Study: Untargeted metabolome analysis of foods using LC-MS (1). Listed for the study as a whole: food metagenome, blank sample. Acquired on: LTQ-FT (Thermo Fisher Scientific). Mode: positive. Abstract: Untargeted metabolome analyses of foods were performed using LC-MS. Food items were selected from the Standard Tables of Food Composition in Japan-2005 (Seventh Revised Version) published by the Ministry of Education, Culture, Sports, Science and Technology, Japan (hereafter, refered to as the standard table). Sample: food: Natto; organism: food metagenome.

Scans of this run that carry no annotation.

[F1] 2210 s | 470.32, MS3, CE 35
227.911=5,243.212=2,283.774=2,300.193=9,311.159=7,313.037=3,322.352=2,329.143=2,339.037=38,341.174=13,349.998=4,355.431=3,357.065=43,357.680=1,395.174=22,399.453=1,407.153=4,424.172=50,425.284=21,434.162=2,442.248=85,452.280=100

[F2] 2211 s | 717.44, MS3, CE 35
243.128=4,295.104=8,309.264=4,323.211=10,327.281=18,338.312=5,340.489=7,341.384=4,351.393=4,419.293=4,420.378=38,437.295=6,438.316=14,455.250=100,505.424=19,534.338=4,552.353=7,585.317=4,602.471=10,620.370=10,699.430=49,700.449=35

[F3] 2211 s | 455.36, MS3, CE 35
197.250=3,198.013=2,208.774=6,213.025=2,225.415=5,226.126=4,243.048=16,282.005=2,292.218=2,310.271=1,311.861=2,322.144=2,323.411=2,327.128=100,340.183=5,358.237=4,368.231=13,369.156=10,419.566=29,420.397=69,437.337=67,438.376=57

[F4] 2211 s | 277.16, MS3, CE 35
120.106=2,166.054=25,231.133=100,232.112=1,241.189=2,259.083=47

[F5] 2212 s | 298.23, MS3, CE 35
140.982=26,142.991=3,169.043=78,183.090=4,201.115=11,209.165=1,227.037=15,253.025=1,256.207=1,270.101=18,280.200=100

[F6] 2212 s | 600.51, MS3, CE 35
288.388=5,292.097=6,309.173=6,310.163=5,441.761=4,442.386=5,443.340=4,477.620=5,485.835=5,486.509=5,494.766=4,515.607=5,526.300=15,527.267=4,534.722=26,535.384=15,543.409=52,578.023=4,582.765=41,583.723=14,591.663=100,592.455=5

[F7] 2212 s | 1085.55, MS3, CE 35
401.550=2,479.524=3,498.502=2,515.654=4,557.053=3,571.252=2,610.461=3,626.584=2,640.208=2,644.303=6,645.399=3,758.549=51,857.497=2,873.617=100,912.446=4,954.505=9,970.399=5,971.525=3,972.500=18,1050.210=2,1067.578=13,1068.464=12

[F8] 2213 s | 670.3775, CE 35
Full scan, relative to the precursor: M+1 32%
226.037=1,227.058=1,243.198=1,244.152=2,298.090=1,371.170=4,373.284=2,409.270=2,424.191=2,427.271=7,442.236=3,444.386=1,486.320=2,527.400=4,537.267=4,538.279=4,555.298=100,652.643=2,653.418=4

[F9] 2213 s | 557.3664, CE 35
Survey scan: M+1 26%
199.160=2,218.077=10,227.139=8,253.073=2,295.187=5,298.194=14,326.206=2,331.206=27,340.179=21,357.334=3,366.331=2,383.206=29,411.177=100,426.198=3,427.248=2,433.441=2,444.440=2,522.409=2,538.343=2,539.317=14,540.315=4,547.967=2

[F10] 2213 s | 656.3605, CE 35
226.999=6,228.097=5,245.060=83,246.195=4,255.123=10,299.106=49,300.092=23,358.208=12,367.151=16,368.247=5,384.230=27,385.274=28,394.433=6,395.232=12,412.126=100,413.210=72,473.287=46,509.475=5,510.380=6,540.325=12,638.593=6,639.411=12

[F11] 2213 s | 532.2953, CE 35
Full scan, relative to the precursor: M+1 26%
213.140=1,215.082=1,231.132=4,243.041=2,249.130=4,284.133=2,302.231=2,344.378=1,355.238=3,362.288=4,373.195=5,383.273=11,385.257=3,401.187=32,413.289=33,467.453=1,496.421=4,514.298=100,515.290=1

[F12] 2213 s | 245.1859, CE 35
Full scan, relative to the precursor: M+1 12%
86.000=100,132.076=17,199.110=38,217.233=2,227.111=41

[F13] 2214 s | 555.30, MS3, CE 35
185.020=13,240.023=7,243.174=27,253.035=7,258.158=10,298.051=22,313.179=12,356.249=9,371.180=93,380.858=7,396.137=10,399.246=16,409.022=28,424.277=17,427.260=100,442.280=30,492.167=7,510.308=11,520.325=12,527.309=41,537.255=77,538.384=74

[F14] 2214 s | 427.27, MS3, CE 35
184.675=4,201.071=14,227.028=10,243.213=69,245.074=4,268.498=7,295.964=8,298.225=13,314.153=26,364.154=8,381.246=2,382.148=8,384.212=11,399.155=100,408.758=14,409.391=24

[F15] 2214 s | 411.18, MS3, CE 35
184.900=1,199.321=1,227.096=3,253.044=7,280.435=1,298.072=76,322.235=6,326.250=1,340.192=17,366.218=5,383.242=100

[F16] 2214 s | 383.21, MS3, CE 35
185.037=1,194.247=1,199.136=8,225.210=6,227.101=8,253.095=78,267.214=4,295.113=15,298.135=100,365.774=16,366.384=43

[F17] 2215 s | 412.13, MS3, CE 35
157.109=3,185.050=5,186.053=1,228.202=3,271.083=6,280.139=1,298.352=11,299.212=100,324.080=1,327.181=7,341.329=3,367.319=6,369.465=3,384.281=64,394.285=9,395.271=21

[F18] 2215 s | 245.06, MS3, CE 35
70.006=20,130.191=8,147.925=100,198.929=12,227.103=88

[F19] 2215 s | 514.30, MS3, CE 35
213.029=58,215.291=1,231.131=33,239.166=7,243.085=2,284.194=11,300.051=2,326.192=21,344.207=100,355.170=2,383.153=22,385.192=4,395.295=1,401.258=5,413.378=6,425.245=2,429.085=1,452.490=2,468.128=3,479.359=11,486.368=1,496.341=43

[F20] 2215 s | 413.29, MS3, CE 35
131.999=1,171.061=4,186.977=2,199.122=2,212.306=1,227.012=10,239.196=6,243.077=47,245.163=7,255.092=3,255.953=1,266.428=7,282.230=4,284.057=18,300.139=42,313.199=2,350.124=21,367.173=11,368.258=3,385.247=100,395.284=36,399.885=2

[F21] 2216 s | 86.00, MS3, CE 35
69.027=100

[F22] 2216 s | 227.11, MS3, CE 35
167.566=7,181.337=5,199.050=100

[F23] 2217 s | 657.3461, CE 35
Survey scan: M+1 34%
227.150=5,245.071=64,246.163=6,254.039=4,255.129=8,272.096=4,299.099=25,300.155=24,356.084=6,358.197=8,367.189=17,368.211=7,384.277=13,385.254=31,394.353=4,395.258=10,412.223=55,413.260=61,473.326=100,510.425=6,540.380=25,639.349=19

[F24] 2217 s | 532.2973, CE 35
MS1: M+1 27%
231.037=3,243.142=2,249.084=5,284.117=2,344.297=2,355.239=1,362.137=4,373.144=2,383.245=5,385.321=3,401.108=13,413.199=34,496.392=4,514.291=100

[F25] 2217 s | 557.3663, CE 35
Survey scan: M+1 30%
199.177=2,218.136=11,227.112=10,245.205=2,253.179=3,295.259=4,298.117=15,313.182=2,331.154=21,340.134=23,355.349=2,357.313=2,366.234=3,383.277=24,411.165=100,426.164=4,444.407=2,511.472=2,522.341=2,538.390=3,539.317=13,540.191=4

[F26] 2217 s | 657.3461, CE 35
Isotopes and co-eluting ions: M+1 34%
245.151=60,246.200=16,255.040=15,299.351=14,300.170=29,301.151=10,358.306=12,367.204=16,368.219=17,384.152=8,385.259=35,386.326=13,395.229=10,412.160=18,413.203=100,414.214=37,473.289=89,474.253=54,540.323=15,541.330=21,639.421=15,640.388=17

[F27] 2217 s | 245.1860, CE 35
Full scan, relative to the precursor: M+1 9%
85.912=100,86.940=1,132.000=12,199.135=30,216.929=3,227.076=37,228.020=2,235.775=2

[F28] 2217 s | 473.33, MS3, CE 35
183.081=5,199.181=7,211.118=2,227.043=36,229.016=24,247.169=9,259.135=2,328.427=1,339.950=1,356.197=100,356.856=1,358.275=3,374.302=8,376.258=4,377.520=2,386.357=7,427.191=3,455.299=38

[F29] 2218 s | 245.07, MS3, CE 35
60.643=10,69.988=10,130.120=12,148.097=100,199.156=71,208.907=4,227.154=97

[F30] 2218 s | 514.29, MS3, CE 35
213.074=81,231.040=39,239.055=8,243.100=5,255.459=3,284.224=7,298.160=1,300.231=3,324.336=2,326.301=19,344.195=100,383.262=18,385.197=8,395.465=2,397.166=1,401.210=2,413.234=4,468.158=7,470.468=1,479.337=12,486.227=3,496.258=34

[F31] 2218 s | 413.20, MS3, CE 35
169.147=2,199.168=4,227.021=2,239.136=9,243.182=31,245.189=4,254.960=3,256.091=3,266.153=4,282.102=5,283.975=13,300.109=30,350.106=18,367.173=11,367.972=8,385.193=100,395.283=37,396.334=1

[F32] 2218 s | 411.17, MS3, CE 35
199.145=2,227.198=3,253.050=5,298.159=74,322.281=5,326.288=4,340.248=10,366.247=2,383.229=100

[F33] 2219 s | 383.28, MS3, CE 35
136.043=3,185.186=3,199.096=9,225.227=5,226.968=10,253.157=91,267.372=4,295.220=21,298.194=100,312.333=5,340.338=3,366.162=50

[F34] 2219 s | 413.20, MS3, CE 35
141.076=1,158.989=10,185.044=7,185.948=4,186.863=6,199.192=4,201.011=2,227.132=32,244.859=1,253.925=3,254.997=3,270.816=2,272.044=2,299.116=26,300.118=90,367.101=50,368.274=17,370.403=2,383.843=3,385.317=100,395.243=66,396.234=15

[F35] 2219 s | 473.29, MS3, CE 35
183.096=7,199.164=16,211.124=3,227.048=44,229.137=30,247.132=14,258.943=2,328.288=5,338.087=2,356.173=100,356.787=1,358.135=2,374.345=6,376.095=6,386.342=19,427.369=13,455.336=38

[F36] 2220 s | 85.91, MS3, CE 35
68.846=100

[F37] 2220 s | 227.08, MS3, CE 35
166.312=3,199.144=100

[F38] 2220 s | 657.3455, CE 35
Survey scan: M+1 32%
227.022=3,245.178=33,246.183=2,255.169=4,299.100=12,300.095=11,356.306=5,358.249=7,367.237=8,368.211=3,384.145=7,385.221=13,394.226=3,395.231=7,412.235=31,413.205=37,455.272=2,473.276=100,510.343=3,540.341=27,638.854=5,639.512=13

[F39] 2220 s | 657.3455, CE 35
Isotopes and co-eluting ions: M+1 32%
227.078=4,245.106=43,246.120=10,255.076=9,300.090=23,356.197=5,358.238=10,367.183=14,368.204=8,385.276=26,386.359=6,395.231=7,412.395=15,413.255=67,414.273=18,473.285=100,474.312=41,510.349=5,540.273=24,541.349=11,639.417=13,640.449=9

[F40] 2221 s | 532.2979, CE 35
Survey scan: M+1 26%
231.094=4,239.131=1,243.080=2,249.083=4,284.098=3,344.264=2,362.237=4,373.270=1,383.252=4,385.114=4,401.241=9,413.162=32,496.198=3,514.308=100

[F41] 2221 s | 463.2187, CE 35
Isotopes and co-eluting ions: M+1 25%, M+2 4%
141.027=3,166.052=3,168.939=19,203.123=2,226.992=4,231.103=12,251.205=2,258.996=7,263.081=4,264.183=3,277.111=100,280.162=12,295.095=18,298.143=63,316.259=2,376.256=2,392.271=45,402.428=3,417.231=8,444.541=8,445.250=27,446.256=4

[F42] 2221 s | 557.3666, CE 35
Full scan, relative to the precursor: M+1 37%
218.063=12,227.124=12,244.090=2,245.181=3,253.042=3,295.239=6,298.143=14,312.052=2,313.227=2,331.221=28,340.123=20,355.116=5,357.310=2,383.305=28,411.244=100,426.273=6,444.270=5,522.357=3,538.703=3,539.380=19,540.263=5,544.772=2

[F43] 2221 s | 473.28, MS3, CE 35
183.077=6,199.031=8,209.013=2,211.005=2,227.105=44,229.052=24,247.038=15,326.702=1,328.158=4,338.304=1,340.026=1,356.222=100,358.161=6,374.236=10,376.223=6,386.208=11,427.318=7,437.432=2,455.264=42

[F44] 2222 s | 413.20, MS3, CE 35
156.980=2,158.981=4,187.077=13,199.127=6,227.080=33,228.004=3,228.882=1,255.150=3,272.470=2,298.790=16,300.067=97,328.434=1,349.793=3,350.440=2,367.147=22,368.275=10,385.192=100,395.073=42,396.215=9

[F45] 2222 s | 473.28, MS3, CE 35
182.961=4,199.091=10,210.987=2,227.102=40,229.136=26,247.081=12,328.260=2,338.391=1,356.250=100,358.029=6,374.226=6,376.173=5,386.281=11,427.358=6,455.299=46

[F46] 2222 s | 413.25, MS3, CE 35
159.025=8,187.080=7,199.024=12,227.135=23,245.320=2,254.147=3,255.393=2,272.076=3,281.351=1,282.164=1,298.118=6,299.336=3,300.130=64,310.365=1,367.274=32,368.314=5,385.211=100,395.071=26,396.019=5,396.633=1

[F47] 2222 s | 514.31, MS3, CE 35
170.993=2,213.054=68,230.994=32,238.979=7,243.113=9,284.053=12,299.767=2,308.158=3,312.088=3,326.207=15,344.162=100,383.179=29,385.253=6,395.246=3,401.172=2,413.176=6,453.039=3,478.738=3,479.374=13,485.948=3,496.312=50,497.175=3

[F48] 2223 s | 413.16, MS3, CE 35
158.959=1,169.087=2,170.936=3,225.089=1,227.146=7,236.635=1,239.139=6,243.095=23,245.210=3,254.190=1,254.896=2,256.337=2,266.496=4,282.169=2,284.162=20,300.164=36,350.134=13,356.180=1,367.216=8,368.176=6,385.204=100,395.142=20

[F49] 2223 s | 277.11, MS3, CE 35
166.052=21,215.808=1,231.047=100,241.142=2,259.103=56

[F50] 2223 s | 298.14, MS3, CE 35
101.996=2,130.063=2,141.043=24,168.980=100,183.147=6,201.089=17,209.277=2,227.105=11,229.127=6,252.324=2,253.344=2,270.136=32,280.209=63

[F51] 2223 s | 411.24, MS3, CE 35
198.926=2,227.251=3,253.149=4,298.167=71,312.283=3,322.190=3,326.366=2,340.203=11,365.278=1,366.322=5,383.225=100,393.254=2

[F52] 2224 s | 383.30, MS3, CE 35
184.531=4,198.908=3,225.167=14,253.131=100,295.367=23,298.254=95,336.839=10,366.140=48,366.789=8

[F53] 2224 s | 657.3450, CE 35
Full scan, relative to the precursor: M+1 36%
227.082=3,245.134=21,246.159=3,255.027=6,300.119=9,356.210=5,358.207=5,367.195=7,368.230=3,385.228=12,386.353=2,395.174=4,411.235=2,412.692=9,413.313=23,414.238=6,473.267=100,474.387=27,540.226=26,541.322=8,639.340=13,640.332=7

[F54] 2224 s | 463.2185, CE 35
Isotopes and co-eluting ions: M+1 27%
140.971=3,166.055=2,169.029=19,201.036=3,227.112=5,231.092=13,259.017=6,263.055=5,270.137=3,277.158=100,279.117=3,280.143=9,295.061=18,298.182=67,316.167=4,348.251=2,392.334=46,402.276=4,417.269=5,444.424=4,445.302=24,446.315=3

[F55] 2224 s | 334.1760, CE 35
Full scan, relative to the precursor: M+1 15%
116.004=83,141.060=2,165.995=4,169.032=8,191.023=10,202.835=3,219.022=100,221.105=4,245.174=1,249.091=1,263.126=4,310.752=2,316.006=5,324.852=3

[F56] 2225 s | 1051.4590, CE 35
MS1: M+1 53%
522.191=13,584.259=14,602.303=7,637.338=23,657.359=9,675.324=10,685.292=11,693.310=9,702.409=12,703.293=38,710.466=7,720.286=78,721.276=40,738.323=62,890.435=7,899.391=18,916.402=68,917.422=29,934.398=78,1015.491=19,1033.397=100,1034.438=23

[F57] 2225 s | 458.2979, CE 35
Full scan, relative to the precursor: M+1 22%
183.135=4,213.087=10,228.149=37,229.100=22,242.110=7,246.062=78,246.932=1,249.075=2,270.195=2,277.203=11,341.170=100,342.241=1,344.315=1,359.343=2,369.295=1,399.172=1,412.158=5,440.230=34,441.216=6,448.695=1,449.488=3

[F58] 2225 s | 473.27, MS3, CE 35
183.084=6,199.122=13,210.986=2,227.041=47,229.083=23,247.024=15,259.086=2,328.124=1,356.161=100,358.164=5,374.201=4,376.269=6,386.327=11,427.281=6,437.245=2,455.363=38

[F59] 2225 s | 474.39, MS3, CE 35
182.960=4,184.123=3,199.149=13,200.164=8,211.969=3,227.231=30,228.005=37,229.147=22,230.263=22,247.178=14,248.231=4,327.901=3,329.197=5,356.283=51,357.190=100,359.085=14,375.263=7,377.320=4,387.368=19,428.278=5,438.498=3,456.339=57

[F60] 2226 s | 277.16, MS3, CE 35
119.950=2,166.075=24,231.038=100,232.048=2,241.156=3,258.999=47
